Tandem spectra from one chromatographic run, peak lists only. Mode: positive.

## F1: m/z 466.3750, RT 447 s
103.0750 100
132.1025 24
138.0512 25
161.1285 25
165.1118 28
173.1367 25
177.0916 31
219.1027 27
240.1619 26
253.1267 33
255.1221 29
295.2288 30
304.1812 25
429.3244 41
449.3465 93
449.3964 46
450.3503 40
466.3742 62

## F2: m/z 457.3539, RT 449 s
99.0466 5
134.8701 5
161.0966 5
199.0263 6
213.1647 6
221.1569 7
271.1532 7
271.9554 5
313.2702 5
330.1624 5
341.3065 6
411.3430 7
421.3483 6
439.3567 11
441.3386 21
442.3394 5
455.3504 16
457.3503 100

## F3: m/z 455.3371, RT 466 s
122.1047 5
137.1340 5
140.0633 5
149.1302 7
156.0866 5
189.1573 6
199.0910 5
217.1562 5
255.2065 6
400.3554 5
409.3505 6
435.3442 8
436.3206 5
437.3431 10
438.3508 6
439.3348 5
453.3339 9
455.3347 100

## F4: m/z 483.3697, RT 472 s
97.0958 8
133.0854 8
143.0924 5
173.1252 5
189.1091 6
212.1531 5
214.2487 5
227.1300 5
236.1619 5
283.1786 6
354.2668 5
447.3789 5
464.3674 14
465.3774 17
466.3833 6
471.2490 5
481.3507 100
483.3687 47

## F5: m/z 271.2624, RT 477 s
85.0613 27
101.0548 44
103.0791 39
110.9580 27
111.0774 36
111.1088 38
125.0926 27
127.1105 36
129.9750 28
137.1349 39
149.1314 29
174.1047 29
230.1430 37
235.2371 41
245.1473 31
253.2240 31
254.1652 47
271.2647 100

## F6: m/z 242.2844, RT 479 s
75.0421 16
107.0584 10
127.1060 12
144.0450 13
149.0923 16
151.1128 8
166.0941 15
199.1780 14
202.1911 12
203.0400 12
205.1300 13
215.8985 8
226.1287 12
227.0983 12
227.1282 13
242.2854 100

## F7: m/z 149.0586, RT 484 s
105.0318 65
107.0851 11
116.9684 9
146.1833 2
149.0593 100

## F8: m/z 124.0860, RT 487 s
78.9279 8
79.9342 6
101.0308 6
107.0604 7
124.0859 100

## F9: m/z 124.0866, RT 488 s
106.0590 13
124.0867 100

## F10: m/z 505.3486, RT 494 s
76.0493 13
79.0532 14
97.0995 12
99.0416 12
135.1169 12
149.1301 12
173.1431 12
182.1049 12
294.2866 12
309.2818 17
327.2873 18
452.4059 12
469.3806 14
484.3654 18
485.4773 12
503.3506 20
503.4020 19
505.3478 100

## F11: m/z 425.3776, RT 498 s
95.0829 49
109.0987 40
133.0990 49
173.1292 40
179.1797 57
180.9877 62
203.1788 74
205.1951 100
207.1717 54
217.1971 44
231.2128 48
237.0536 47
245.2281 46
407.3627 60
423.2611 42
423.3057 94
423.3591 47
425.3817 100

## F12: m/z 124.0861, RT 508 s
119.8418 5
124.0866 100

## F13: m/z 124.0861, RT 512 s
82.0236 7
117.0749 3
124.0871 100

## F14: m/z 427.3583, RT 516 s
83.0818 23
117.1026 27
135.0767 30
153.1649 23
161.1284 23
181.9908 25
189.1790 25
190.1385 23
220.2103 28
237.1309 23
255.1664 25
348.3015 26
391.3421 26
393.3856 24
425.2734 30
425.3003 39
425.3689 42
427.3589 100

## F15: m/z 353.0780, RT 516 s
99.0623 22
151.0931 18
173.1510 19
184.8865 20
191.1417 20
203.1276 17
213.1848 17
242.1342 21
277.1293 29
283.1412 25
284.0651 26
307.2377 31
319.3298 20
323.6925 17
331.3151 17
344.8488 29
351.2154 100
353.0755 62

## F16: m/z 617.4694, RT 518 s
295.2526 15
319.2171 16
320.2313 19
325.2034 16
333.1689 25
335.2282 21
337.1128 17
338.1230 18
350.1440 16
409.3523 15
411.3639 20
412.3670 25
614.3956 33
614.9109 19
615.4264 88
615.4663 40
615.5695 16
617.4671 100

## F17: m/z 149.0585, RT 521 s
105.0304 33
131.0490 20
149.0594 100

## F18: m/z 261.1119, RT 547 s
95.0517 28
107.0850 29
135.0800 31
142.9804 17
154.0616 24
162.9730 13
180.1520 16
185.1352 19
189.1052 14
189.1462 27
191.1417 18
209.1523 17
218.1737 23
220.1660 11
225.1133 21
225.1490 24
227.7695 23
261.1149 100

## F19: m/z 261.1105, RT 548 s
123.9368 100
147.0812 61
183.0962 100
188.1852 11
216.0854 77
225.1432 91
243.1313 100

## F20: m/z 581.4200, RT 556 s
99.0801 40
101.0943 35
117.0896 65
164.9198 100
175.1314 40
186.1228 49
233.1744 59
244.1613 49
251.1845 48
255.1559 38
302.2020 47
337.1058 54
340.2349 46
389.2468 63
438.2926 36
448.3001 38
467.3075 47
505.3386 35

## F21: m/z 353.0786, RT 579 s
85.0943 17
97.0624 12
134.0125 12
151.0957 12
152.1138 15
163.0712 15
175.1316 17
230.1374 15
305.1127 12
314.3129 14
320.1866 19
321.2047 12
334.2961 13
335.2491 14
351.1291 22
351.1669 13
351.2116 100
353.0800 29

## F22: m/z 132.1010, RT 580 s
78.9720 23
86.0950 100
112.0158 28
132.1018 56

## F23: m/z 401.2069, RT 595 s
75.9091 14
82.9442 15
86.0948 24
90.0551 17
127.1038 15
137.8971 15
147.0065 17
193.1506 14
200.8676 16
229.0977 15
302.1478 17
306.1275 14
340.1110 17
355.7759 19
360.1913 14
383.1708 17
399.1779 14
399.3109 100

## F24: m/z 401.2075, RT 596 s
80.0908 11
87.0919 19
171.0990 19
178.0217 20
185.8884 17
195.1341 14
202.1237 14
206.1252 16
218.9267 19
255.1449 15
335.7814 10
340.1519 14
343.1575 18
359.1703 13
382.3043 14
399.2473 15
399.3089 100
399.3625 18

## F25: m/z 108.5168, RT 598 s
81.9372 25
86.0082 33
87.0026 100
88.0015 29
89.0808 36
98.0115 57
99.0368 14
107.0154 27

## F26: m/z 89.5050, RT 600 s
77.9978 11
78.0122 4
79.0168 11
86.0045 10
87.0028 100
88.0033 5

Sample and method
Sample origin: Homo sapiens
Acquired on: maXis
Preparation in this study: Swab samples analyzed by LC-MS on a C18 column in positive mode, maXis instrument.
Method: C18 column, positive mode, maXis
Material: skin swab, eye
Project: Surferbiome London
